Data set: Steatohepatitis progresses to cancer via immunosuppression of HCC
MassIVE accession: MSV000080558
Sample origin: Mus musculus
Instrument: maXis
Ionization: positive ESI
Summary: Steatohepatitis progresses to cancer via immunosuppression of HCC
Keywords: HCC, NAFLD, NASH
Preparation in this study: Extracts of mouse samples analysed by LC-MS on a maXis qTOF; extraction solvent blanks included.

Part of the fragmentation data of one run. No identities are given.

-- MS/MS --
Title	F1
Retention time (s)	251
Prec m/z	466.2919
466.291 100; 464.279 5; 464.220 4; 464.165 2; 463.296 3
463.228 2; 458.733 1; 451.280 2; 448.247 1; 447.247 2
447.134 1; 422.305 1; 422.269 1; 421.293 4; 420.284 8
404.215 1; 380.167 1; 308.087 1; 280.240 1; 201.103 1
187.146 1; 175.116 1; 163.065 1; 156.076 6; 139.077 1
132.102 1; 114.063 1; 93.072 1

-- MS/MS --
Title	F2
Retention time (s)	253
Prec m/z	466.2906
466.291 100; 464.297 8; 464.220 4; 464.181 3; 463.313 5
448.277 3; 447.289 2; 441.708 2; 429.312 3; 428.124 2
422.307 8; 420.281 12; 407.071 2; 369.247 2; 293.214 3
274.122 2; 233.058 2; 205.100 2; 175.124 2; 173.065 2
172.122 2; 156.078 9; 154.065 2; 153.088 2; 147.115 3
141.018 2; 139.110 2; 137.052 2

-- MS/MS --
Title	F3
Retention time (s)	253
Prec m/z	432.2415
432.239 98; 430.697 15; 430.279 53; 430.227 28; 417.242 21
416.249 100; 414.217 23; 398.233 23; 350.208 15; 311.220 70
309.204 20; 293.210 33; 291.134 15; 277.215 14; 211.129 15
204.105 18; 203.093 15; 198.131 16; 197.118 14; 189.116 17
179.141 18; 173.119 65; 167.071 16; 159.112 17; 139.111 39
124.038 30; 105.069 17; 81.069 16

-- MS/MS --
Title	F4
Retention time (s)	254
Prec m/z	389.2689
389.266 65; 387.253 100; 387.176 19; 372.266 20; 371.259 90
370.246 24; 369.242 66; 369.188 31; 357.420 12; 353.248 94
335.236 19; 327.226 14; 311.198 26; 289.194 12; 269.188 15
261.189 16; 255.199 13; 213.160 16; 209.132 14; 197.132 16
185.096 14; 184.128 13; 179.086 13; 165.071 13; 149.134 14
143.086 14; 116.062 13; 95.085 19

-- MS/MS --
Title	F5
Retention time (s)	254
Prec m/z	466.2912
466.290 100; 464.304 8; 464.233 9; 463.274 6; 449.285 3
445.282 2; 422.299 3; 420.279 11; 408.282 2; 402.273 2
395.305 2; 369.237 5; 338.209 3; 297.135 3; 271.058 2
247.143 2; 225.097 2; 218.099 2; 201.120 2; 187.091 2
181.088 3; 172.125 3; 165.120 3; 164.111 2; 156.076 5
130.049 4; 122.035 3; 110.070 5

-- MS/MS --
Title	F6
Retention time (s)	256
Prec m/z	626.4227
626.424 100; 624.338 7; 623.302 5; 609.413 5; 608.392 6
579.056 5; 513.344 5; 485.347 4; 460.136 4; 399.264 7
383.310 7; 371.185 9; 333.146 5; 329.220 6; 299.214 5
298.211 6; 271.060 33; 227.178 11; 216.135 10; 207.139 5
200.184 5; 199.183 4; 198.131 5; 185.128 7; 177.057 5
161.098 5; 141.100 4; 86.097 4

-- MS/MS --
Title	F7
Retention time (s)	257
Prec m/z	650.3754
650.375 100; 648.369 4; 647.364 3; 634.362 3; 632.363 4
631.267 3; 599.260 2; 532.346 2; 514.341 2; 501.320 3
496.221 2; 406.299 2; 387.253 3; 355.271 3; 351.226 3
323.093 3; 304.064 2; 285.143 3; 276.111 4; 271.060 26
258.093 4; 204.143 2; 201.049 4; 200.087 2; 187.149 3
158.078 3; 140.074 2; 114.068 3

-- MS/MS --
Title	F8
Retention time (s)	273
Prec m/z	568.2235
547.207 11; 546.211 28; 545.207 100; 543.194 18; 529.204 5
528.199 19; 527.198 78; 509.193 12; 465.248 20; 448.239 11
447.242 37; 445.231 11; 430.256 5; 429.232 35; 412.223 10
411.220 65; 409.214 5; 394.214 7; 393.207 29; 391.282 7
391.201 7; 373.273 17; 356.264 5; 355.265 21; 321.160 5
185.135 5; 161.133 4; 156.076 4

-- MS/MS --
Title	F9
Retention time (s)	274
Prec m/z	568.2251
566.260 4; 547.193 7; 546.218 22; 545.209 100; 529.214 4
528.200 9; 527.200 51; 527.120 3; 509.194 7; 492.183 7
465.253 7; 448.244 4; 447.241 20; 430.236 6; 429.231 33
412.221 7; 411.220 36; 394.218 5; 393.215 16; 389.271 5
374.279 6; 373.273 7; 355.265 10; 133.101 3

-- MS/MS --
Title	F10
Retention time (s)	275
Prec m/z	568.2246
547.207 5; 546.210 28; 545.206 100; 529.199 6; 528.195 20
527.198 62; 510.207 4; 509.194 9; 492.194 5; 465.253 10
448.254 6; 447.239 35; 430.236 4; 429.232 26; 412.224 16
411.220 59; 403.205 4; 394.222 7; 393.213 30; 391.281 13
391.195 4; 374.277 5; 373.272 7; 356.261 7; 355.266 8
213.125 5; 86.097 4; 79.020 5

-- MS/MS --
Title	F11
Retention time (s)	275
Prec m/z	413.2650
413.266 100; 411.281 8; 411.214 8; 411.113 5; 398.294 9
393.200 9; 357.220 5; 300.139 6; 294.225 6; 293.138 9
291.224 6; 265.196 6; 255.219 6; 237.075 8; 229.137 5
222.138 6; 222.076 6; 208.086 5; 167.064 8; 161.095 8
154.074 7; 146.115 6; 138.117 6; 121.103 6; 111.044 5
106.065 6; 86.096 5; 85.028 5

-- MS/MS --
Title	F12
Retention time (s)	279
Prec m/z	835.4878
738.452 9; 411.668 7; 391.281 9; 374.279 7; 373.277 19
370.742 7; 355.263 33; 348.247 20; 347.242 100; 347.181 13
345.304 8; 329.233 15; 327.166 10; 312.225 11; 311.222 59
300.679 9; 295.220 11; 294.215 27; 293.213 70; 275.201 42
271.203 8; 265.217 15; 199.182 7; 177.127 9; 171.116 9
161.134 11; 159.092 9; 128.113 8

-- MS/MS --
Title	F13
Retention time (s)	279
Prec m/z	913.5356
913.545 22; 833.575 15; 816.586 18; 815.565 33; 699.346 12
425.288 71; 423.274 28; 422.281 14; 408.279 13; 408.196 8
407.280 34; 405.260 21; 390.265 17; 389.269 46; 374.280 23
373.272 47; 372.262 35; 371.258 100; 370.247 9; 369.240 10
355.266 58; 354.251 41; 353.249 82; 335.238 21; 307.265 11
288.067 10; 207.089 8; 159.122 11

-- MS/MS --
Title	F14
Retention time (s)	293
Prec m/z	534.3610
534.363 100; 532.333 13; 532.295 9; 532.253 7; 531.352 15
531.292 8; 520.324 5; 517.348 11; 516.353 11; 514.272 6
502.326 5; 495.303 5; 407.287 6; 331.206 6; 311.241 6
308.694 5; 236.116 7; 177.099 5; 176.091 12; 173.131 5
173.087 6; 159.120 5; 158.078 5; 140.071 9; 132.099 4
131.086 5; 125.098 5; 122.060 5

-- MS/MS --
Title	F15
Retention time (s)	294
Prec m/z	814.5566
811.526 4; 810.521 4; 407.271 18; 406.267 64; 405.264 100
391.171 3; 387.253 5; 371.254 5; 370.247 11; 369.244 16
351.234 6; 333.221 4; 292.133 3; 241.159 4; 209.135 3

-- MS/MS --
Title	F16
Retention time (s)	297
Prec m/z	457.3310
457.328 100; 455.365 38; 455.320 76; 455.255 44; 455.216 25
454.316 23; 441.278 24; 439.314 74; 438.279 27; 315.171 24
263.137 24; 237.149 45; 231.178 25; 211.152 48; 203.150 23
199.149 44; 185.131 32; 183.120 25; 175.149 33; 173.131 29
161.135 27; 159.119 81; 144.104 38; 135.121 27; 125.099 42
121.103 43; 119.088 29; 81.071 29

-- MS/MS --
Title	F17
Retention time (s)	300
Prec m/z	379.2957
379.292 100; 377.273 26; 377.228 26; 362.278 9; 361.282 17
360.198 10; 359.275 12; 359.178 13; 349.324 15; 344.256 11
343.196 13; 335.184 14; 331.186 9; 313.192 8; 298.717 10
293.137 10; 258.096 8; 247.135 12; 245.189 13; 222.154 9
203.070 12; 201.129 10; 149.135 9; 137.050 11; 135.082 8
133.102 11; 123.116 8; 95.086 11

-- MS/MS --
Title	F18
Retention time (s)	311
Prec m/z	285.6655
283.160 15; 274.160 24; 272.157 75; 271.123 20; 269.211 10
263.153 25; 260.154 16; 254.147 14; 251.201 15; 251.141 11
245.147 7; 242.140 33; 235.134 7; 233.131 63; 224.127 100
215.121 71; 211.133 7; 209.125 7; 206.114 19; 200.115 6
197.111 8; 196.097 14; 187.092 7; 176.079 8; 170.074 7
169.801 7; 145.101 7; 109.098 7

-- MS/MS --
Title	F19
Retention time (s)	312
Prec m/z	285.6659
283.166 7; 283.128 13; 274.159 26; 272.156 62; 263.149 55
262.796 7; 260.144 14; 259.313 7; 254.146 37; 251.142 20
243.133 7; 242.138 27; 235.131 10; 233.131 63; 225.130 7
224.125 100; 215.120 45; 207.119 7; 206.113 9; 196.097 21
194.095 10; 169.103 8; 165.098 10; 164.080 6; 161.134 10
95.085 12; 85.065 13; 81.069 14

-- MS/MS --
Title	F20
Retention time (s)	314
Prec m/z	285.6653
283.163 9; 274.156 21; 272.156 57; 269.108 10; 263.150 34
262.833 15; 260.146 12; 254.148 15; 251.140 13; 245.140 15
242.134 31; 241.131 9; 234.140 14; 233.131 58; 224.125 100
215.122 48; 206.114 22; 203.102 10; 201.159 9; 196.093 17
191.105 12; 190.094 11; 184.099 11; 183.119 9; 173.135 9
163.075 9; 149.134 9; 95.087 17

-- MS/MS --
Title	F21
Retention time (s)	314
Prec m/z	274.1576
272.138 42; 263.145 43; 262.897 29; 260.145 50; 257.058 33
254.125 35; 252.141 30; 248.048 28; 235.116 50; 233.134 100
227.133 30; 224.128 99; 223.147 30; 220.163 37; 219.086 38
218.128 30; 215.122 52; 214.103 30; 209.131 30; 197.030 28
191.092 35; 188.109 30; 185.138 35; 167.039 27; 151.146 27
147.113 31; 141.074 35; 127.029 30

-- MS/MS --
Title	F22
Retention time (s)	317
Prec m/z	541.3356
539.423 9; 539.322 10; 539.277 8; 538.308 14; 525.338 7
525.279 10; 523.269 8; 466.323 9; 427.288 9; 407.236 8
391.288 7; 375.280 8; 374.273 12; 373.274 84; 356.266 15
355.265 100; 337.248 12; 261.187 7; 251.173 7; 251.153 9
227.099 16; 175.117 8; 145.103 10; 136.123 9; 132.104 15
130.049 9; 111.046 6; 86.096 11

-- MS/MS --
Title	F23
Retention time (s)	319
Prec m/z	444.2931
444.293 100; 442.350 41; 442.308 27; 442.267 44; 436.278 26
427.248 39; 425.355 31; 424.248 32; 411.291 24; 410.224 24
409.298 25; 315.177 25; 297.244 23; 279.227 30; 261.145 28
257.219 26; 251.184 41; 217.133 26; 207.170 24; 167.072 29
159.119 38; 148.063 55; 138.092 72; 133.095 32; 130.048 69
119.084 25; 105.068 44; 84.045 55

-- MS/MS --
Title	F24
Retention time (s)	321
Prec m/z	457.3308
455.770 48; 455.339 88; 455.312 95; 442.259 68; 441.304 58
441.262 52; 439.323 100; 437.304 80; 425.274 95; 421.314 47
409.301 60; 397.225 46; 337.180 42; 321.240 55; 313.224 40
227.150 43; 213.162 45; 205.161 82; 191.148 48; 187.150 39
175.149 58; 173.126 44; 171.116 54; 163.150 63; 161.132 47
159.125 49; 114.063 92; 85.030 54

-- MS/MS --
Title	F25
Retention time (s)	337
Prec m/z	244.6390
242.137 100; 241.126 10; 236.191 4; 233.132 75; 224.125 66
223.856 6; 215.123 17; 215.093 4; 213.156 3; 206.120 4
194.093 4; 194.047 3; 190.094 5; 186.069 4; 185.137 6
181.072 3; 170.081 6; 164.077 4; 163.068 3; 148.064 4
147.113 3; 144.095 5; 131.086 3; 130.047 3; 119.093 4
107.085 6; 81.069 6; 79.054 3

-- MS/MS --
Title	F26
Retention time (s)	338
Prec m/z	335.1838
335.181 100; 333.245 8; 333.209 19; 325.182 7; 324.213 8
324.187 7; 321.672 14; 314.738 8; 310.170 12; 304.212 8
300.162 7; 299.205 10; 280.010 8; 275.126 7; 270.227 6
269.182 8; 261.234 12; 250.141 7; 227.148 7; 226.153 8
221.149 8; 177.030 6; 163.075 12; 162.085 8; 159.119 8
149.110 9; 130.085 7; 109.105 7

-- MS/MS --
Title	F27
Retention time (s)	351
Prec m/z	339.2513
339.255 100; 337.301 3; 329.694 3; 326.180 4; 309.688 3
305.162 3; 301.206 3; 293.190 3; 270.142 4; 265.154 4
260.155 3; 250.118 4; 235.181 3; 217.148 4; 205.073 5
202.126 3; 199.094 3; 192.173 3; 189.165 3; 182.057 3
176.105 6; 170.089 3; 162.020 3; 157.087 3; 145.045 4
135.116 5; 109.100 3; 85.028 3

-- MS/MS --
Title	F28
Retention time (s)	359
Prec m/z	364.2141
362.300 7; 362.246 16; 354.697 8; 353.710 9; 353.206 24
352.707 100; 349.324 7; 344.212 8; 343.703 26; 343.195 9
341.203 15; 336.760 7; 332.196 15; 323.187 16; 322.161 8
317.212 6; 231.060 6; 195.016 8; 177.007 7; 175.150 7
160.000 6; 158.999 14; 149.024 7; 135.115 10; 131.087 9
121.105 7; 119.083 7; 98.977 9

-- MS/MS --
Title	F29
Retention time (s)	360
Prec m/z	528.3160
528.317 100; 526.762 4; 526.322 7; 525.332 10; 513.357 7
495.339 5; 485.329 4; 440.795 4; 410.286 12; 381.319 16
365.322 5; 355.236 4; 336.129 15; 331.143 4; 327.189 6
318.109 4; 295.245 4; 276.104 11; 233.126 4; 218.101 13
185.096 4; 182.084 4; 158.080 5; 157.103 5; 140.071 8
133.050 5; 107.083 5; 81.069 6

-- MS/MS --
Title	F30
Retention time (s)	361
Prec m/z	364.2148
362.301 19; 353.714 19; 353.213 56; 352.800 13; 352.708 100
352.190 12; 345.203 13; 344.664 16; 343.705 34; 341.207 16
340.188 13; 332.715 15; 332.197 27; 309.211 21; 302.181 16
231.213 13; 223.904 12; 207.015 17; 195.030 20; 193.181 12
191.109 15; 189.012 12; 177.011 23; 173.136 20; 158.994 12
147.089 12; 133.100 12; 113.100 13

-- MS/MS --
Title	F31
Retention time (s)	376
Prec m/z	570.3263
570.327 100; 568.358 9; 567.443 3; 567.417 3; 567.326 3
563.752 5; 563.257 13; 554.267 3; 510.298 4; 481.070 3
469.327 3; 441.350 4; 378.145 7; 374.279 4; 318.119 11
295.248 3; 283.061 7; 258.095 3; 218.101 5; 203.027 3
200.090 5; 145.052 3; 142.028 3; 140.071 4; 132.064 7
127.040 4; 122.058 6; 81.069 3

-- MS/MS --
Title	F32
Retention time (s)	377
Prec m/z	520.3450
520.340 49; 518.360 28; 518.332 25; 517.391 18; 517.336 32
506.238 15; 503.346 18; 502.331 55; 485.319 33; 484.329 100
478.768 15; 462.277 12; 393.296 18; 385.675 13; 381.331 13
285.254 13; 285.188 14; 283.211 15; 267.176 30; 262.255 19
241.200 17; 225.122 13; 210.138 13; 197.129 14; 169.099 15
145.099 17; 143.088 27; 133.101 20

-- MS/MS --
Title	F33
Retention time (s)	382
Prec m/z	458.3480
458.344 100; 456.324 15; 456.242 7; 455.318 10; 440.335 9
439.355 10; 439.321 9; 426.307 7; 411.328 7; 353.266 7
205.157 10; 203.179 6; 185.131 7; 177.161 12; 175.146 8
169.101 6; 163.148 10; 161.132 8; 159.116 9; 150.096 6
147.119 12; 133.103 8; 123.112 6; 123.082 8; 119.085 9
111.082 6; 85.028 8; 79.055 5

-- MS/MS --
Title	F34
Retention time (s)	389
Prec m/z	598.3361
596.310 11; 596.151 6; 595.443 5; 595.325 10; 580.334 8
577.331 5; 483.120 5; 423.359 5; 401.264 5; 355.262 17
335.254 15; 334.260 5; 311.118 5; 299.257 7; 299.207 6
283.238 5; 247.172 8; 227.029 5; 220.034 5; 209.059 8
208.062 100; 208.022 5; 193.103 6; 190.050 24; 184.075 6
162.056 49; 146.060 23; 134.061 5

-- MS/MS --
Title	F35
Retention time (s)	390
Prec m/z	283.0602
283.058 100; 281.270 7; 281.208 2; 271.984 2; 268.263 4
255.063 3; 253.051 17; 247.162 2; 244.138 3; 239.239 2
231.114 3; 227.074 3; 224.135 4; 195.931 2; 188.928 2
171.179 2; 153.143 3; 136.116 4; 133.100 2; 123.011 6
85.103 3

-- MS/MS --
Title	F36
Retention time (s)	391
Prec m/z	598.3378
598.344 9; 596.447 6; 595.412 3; 595.371 3; 595.334 3
581.336 4; 580.319 4; 575.319 4; 563.345 3; 562.314 4
373.271 4; 356.268 10; 355.265 34; 299.259 10; 227.179 3
209.064 12; 208.061 100; 199.106 3; 190.048 21; 163.056 6
162.056 55; 147.117 4; 146.061 5; 145.105 3; 81.072 3

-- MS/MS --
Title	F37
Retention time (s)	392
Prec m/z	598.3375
598.342 3; 596.352 4; 595.432 6; 595.291 4; 580.335 6
575.320 3; 563.309 4; 498.333 3; 356.268 8; 355.263 36
354.133 3; 336.268 4; 335.256 4; 319.152 3; 299.259 12
297.223 3; 297.128 3; 209.066 12; 208.061 100; 190.052 33
163.059 5; 162.056 65; 162.032 3; 158.043 3; 146.061 4
133.102 3

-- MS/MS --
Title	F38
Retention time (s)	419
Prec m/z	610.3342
610.333 41; 608.370 9; 608.334 9; 607.387 9; 607.335 11
577.368 6; 561.335 6; 557.303 5; 556.298 11; 539.491 5
448.276 6; 446.305 5; 343.073 5; 338.278 18; 337.274 100
308.688 5; 299.265 7; 296.302 5; 274.068 18; 221.167 7
220.035 7; 189.125 6; 177.163 7; 176.095 14; 161.130 5
128.072 12; 123.119 5; 121.068 7

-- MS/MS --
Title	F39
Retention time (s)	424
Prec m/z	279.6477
271.144 20; 258.203 11; 258.128 27; 249.121 11; 241.103 14
240.098 59; 228.983 15; 216.979 36; 210.963 14; 209.094 18
195.063 12; 190.963 15; 184.075 44; 172.951 11; 167.042 19
165.096 12; 156.944 12; 154.942 25; 136.930 100; 125.001 35
122.096 11; 117.069 12; 104.108 61; 97.106 14; 86.100 14

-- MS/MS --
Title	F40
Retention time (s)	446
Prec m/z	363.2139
363.214 100; 361.330 4; 361.237 14; 347.317 4; 347.205 4
345.214 6; 329.173 4; 315.243 3; 293.267 3; 291.277 3
268.201 3; 251.201 3; 245.090 4; 186.163 4; 185.141 3
182.114 3; 181.017 3; 175.148 3; 165.127 3; 149.025 3
148.119 4; 122.101 4; 121.065 3; 106.051 3; 105.068 4
97.078 5; 95.084 4; 95.059 3

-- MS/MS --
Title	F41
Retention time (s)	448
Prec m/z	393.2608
393.261 100; 391.348 5; 391.244 11; 379.326 2; 373.745 2
369.226 3; 356.217 3; 354.286 4; 353.221 3; 351.348 3
351.296 3; 313.179 2; 299.238 2; 288.910 4; 288.126 3
283.155 3; 280.249 3; 241.996 2; 228.177 3; 212.104 3
201.101 3; 182.090 2; 169.092 3; 162.053 3; 120.082 3
95.087 4; 90.061 4; 79.055 2

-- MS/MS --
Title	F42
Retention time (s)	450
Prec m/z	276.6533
268.142 43; 255.999 40; 246.985 47; 244.951 55; 244.135 58
241.199 47; 231.968 77; 221.116 43; 214.928 37; 210.966 73
200.109 40; 198.973 65; 181.118 35; 181.080 40; 180.956 48
172.952 42; 167.103 50; 165.027 37; 149.099 37; 136.930 47
133.103 52; 131.004 50; 125.003 53; 120.088 35; 111.116 55
109.101 53; 95.087 100; 81.070 92

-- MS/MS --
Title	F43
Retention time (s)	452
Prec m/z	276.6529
273.019 29; 268.703 55; 268.147 100; 256.000 29; 244.142 39
233.061 45; 231.158 31; 230.194 45; 228.935 33; 226.941 43
226.128 40; 223.125 29; 217.048 31; 209.153 35; 203.107 71
185.079 33; 184.071 28; 173.129 49; 165.041 29; 149.136 69
143.114 28; 136.930 65; 135.107 29; 135.084 35; 97.103 40
95.088 32; 86.095 44; 81.068 68

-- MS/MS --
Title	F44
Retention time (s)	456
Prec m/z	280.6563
264.241 56; 260.720 51; 257.926 44; 248.925 56; 245.224 81
241.147 46; 202.054 43; 201.048 42; 195.140 65; 190.964 90
190.165 49; 184.074 64; 174.984 42; 165.128 47; 154.943 78
151.153 44; 136.932 82; 135.116 68; 123.117 100; 118.927 82
112.990 65; 109.100 82; 104.107 57; 97.103 43; 95.085 85
82.076 94; 81.068 100; 79.053 71

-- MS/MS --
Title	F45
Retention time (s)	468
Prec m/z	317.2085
317.210 100; 315.307 8; 314.183 5; 302.676 5; 299.255 8
294.678 4; 294.133 5; 276.267 4; 255.134 5; 251.062 9
246.233 4; 233.159 5; 211.151 5; 201.175 5; 200.089 4
184.090 7; 184.070 5; 171.070 4; 155.110 4; 144.972 4
136.925 4; 135.120 10; 135.087 4; 123.118 4; 111.114 4
110.101 4; 91.056 5; 84.108 5

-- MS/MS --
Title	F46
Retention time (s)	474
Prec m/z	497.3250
497.323 100; 495.314 17; 495.259 3; 494.361 7; 494.319 7
493.677 4; 486.294 3; 479.325 3; 478.328 4; 477.365 4
462.453 3; 459.242 4; 459.212 3; 454.364 3; 433.367 3
393.247 3; 377.300 4; 353.308 5; 340.303 4; 313.271 6
308.293 4; 257.256 3; 223.082 4; 185.080 5; 184.077 26
178.857 3; 104.106 7; 96.103 3

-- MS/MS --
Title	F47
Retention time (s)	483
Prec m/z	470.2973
470.298 12; 468.303 8; 426.345 11; 408.332 3; 395.258 14
328.293 3; 327.285 11; 297.278 8; 230.050 5; 229.049 60
173.023 30; 155.011 100; 111.118 4; 98.983 22; 97.101 8
83.087 8

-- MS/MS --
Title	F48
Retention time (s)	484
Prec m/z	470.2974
470.295 8; 468.307 5; 427.348 3; 426.344 10; 395.255 10
327.291 6; 297.281 8; 229.048 49; 205.159 5; 173.023 23
156.016 5; 155.011 100; 98.984 24; 83.083 3; 81.068 3

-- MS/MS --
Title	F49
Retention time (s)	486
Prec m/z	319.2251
319.227 100; 317.209 33; 311.237 7; 309.948 6; 306.188 11
301.148 6; 299.201 6; 299.150 8; 298.151 8; 294.687 7
293.217 6; 290.267 6; 290.182 13; 288.139 6; 264.170 6
247.161 9; 202.109 6; 199.989 8; 189.161 8; 174.089 6
157.024 8; 149.130 6; 123.093 8; 119.086 8; 114.105 5
98.982 8; 95.082 6; 86.095 6

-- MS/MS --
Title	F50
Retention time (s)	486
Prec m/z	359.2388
359.237 100; 357.251 20; 357.225 11; 341.666 9; 339.293 13
325.280 28; 303.231 7; 297.241 22; 286.174 7; 283.272 8
279.234 26; 261.219 9; 257.212 23; 256.209 59; 251.216 7
247.247 8; 243.214 9; 242.214 11; 218.197 7; 205.162 6
189.167 10; 184.206 29; 177.171 8; 166.158 6; 157.096 7
151.086 8; 123.120 7; 97.099 8

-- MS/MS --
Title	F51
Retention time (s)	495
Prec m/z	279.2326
279.233 100; 262.231 16; 261.222 13; 230.992 7; 223.173 16
211.166 8; 209.151 9; 205.080 7; 195.135 11; 192.052 9
184.073 16; 181.132 7; 170.127 11; 165.166 7; 159.118 19
154.126 9; 147.102 9; 139.110 8; 137.132 12; 125.134 7
123.118 11; 123.079 8; 121.100 14; 109.101 11; 99.083 12
96.090 14; 95.085 9; 81.068 14
